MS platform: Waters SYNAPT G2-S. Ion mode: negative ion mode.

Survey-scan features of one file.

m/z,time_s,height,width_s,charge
536.882,54,1.3e3,6,-
856.750,54,1.3e3,6,-
1024.674,54,1.3e3,5,-
266.933,54,1.2e3,6,-
940.712,54,1.2e3,5,-
600.778,54,1.1e3,6,-
312.018,54,1.1e3,6,-
972.660,54,1.1e3,5,-
320.034,54,1.1e3,7,-
452.921,54,1.1e3,6,-
448.829,54,1.0e3,6,-
848.763,54,9.7e2,6,-
764.804,54,9.1e2,6,-
688.830,54,8.8e2,6,-
502.841,54,8.8e2,5,-
334.920,54,8.4e2,5,-
874.723,54,8.1e2,6,-
395.979,54,7.9e2,6,-
822.711,54,7.6e2,5,-
418.881,54,7.1e2,6,-
486.868,54,7.0e2,5,-
958.683,54,6.9e2,5,-
252.046,54,6.8e2,6,-
554.855,54,6.2e2,5,-
532.789,54,5.7e2,7,-
602.775,54,5.2e2,6,-
1026.677,54,4.7e2,5,-
388.020,54,4.6e2,7,-
1008.702,55,1.2e3,5,-
238.932,55,7.1e2,8,-
402.907,55,6.6e2,5,-
190.929,57,2.2e3,4,-
130.967,57,1.5e3,4,-
146.939,57,1.2e3,4,-
146.962,57,4.9e2,4,-
218.982,58,1.5e3,5,-
190.966,58,6.0e2,3,-
180.878,58,5.1e2,6,-
194.906,58,5.0e2,3,-
144.959,58,4.7e2,15,-
188.949,58,4.6e2,6,-
178.920,59,8.7e2,4,-
377.084,60,3.7e3,8,1
133.015,60,1.5e3,12,-
541.134,60,9.8e2,8,-
146.983,60,7.3e2,7,-
222.984,60,4.9e2,6,-
451.105,60,4.4e2,6,-
539.137,61,2.2e3,7,-
178.880,61,8.3e2,6,-
503.160,61,6.4e2,6,-
184.877,61,5.0e2,5,-
341.108,62,1.3e3,11,-
347.039,62,6.9e2,4,-
628.175,62,5.9e2,10,-
545.168,62,4.7e2,5,-
439.083,62,4.4e2,14,-
228.086,63,1.4e3,3,-
236.020,63,7.3e2,8,-
701.188,63,6.0e2,8,-
312.075,63,4.8e2,5,-
247.044,64,3.3e3,4,1
431.139,64,2.0e3,11,1
187.072,64,1.9e3,3,-
231.967,64,1.8e3,3,-
593.191,64,1.4e3,4,-
293.050,64,7.1e2,3,-
210.040,64,6.6e2,10,-
263.077,64,6.5e2,5,-
145.062,64,5.7e2,3,-
425.128,64,5.1e2,13,-
146.046,64,5.0e2,15,-
282.028,64,4.7e2,5,-
606.072,64,4.3e2,11,-
452.139,65,3.2e3,6,-
167.021,65,3.2e3,5,-
339.092,65,2.8e3,4,-
232.975,65,2.2e3,5,-
309.045,65,2.0e3,5,-
116.072,65,1.9e3,4,-
372.102,65,1.7e3,4,-
129.019,65,1.3e3,6,-
147.030,65,1.2e3,4,-
115.004,65,1.2e3,5,-
304.061,65,1.1e3,8,-
300.035,65,1.1e3,5,-
177.040,65,9.4e2,8,-
418.097,65,9.0e2,5,-
170.046,65,5.6e2,7,-
291.993,65,4.5e2,8,-
655.189,65,4.2e2,8,-
260.023,65,4.2e2,4,-
263.039,66,4.4e3,6,1
351.054,66,2.1e3,5,-
288.120,66,1.5e3,4,-
341.014,66,9.2e2,5,-
208.984,66,8.9e2,6,-
397.031,66,7.8e2,7,-
173.987,66,7.5e2,5,-
298.021,66,5.8e2,6,-
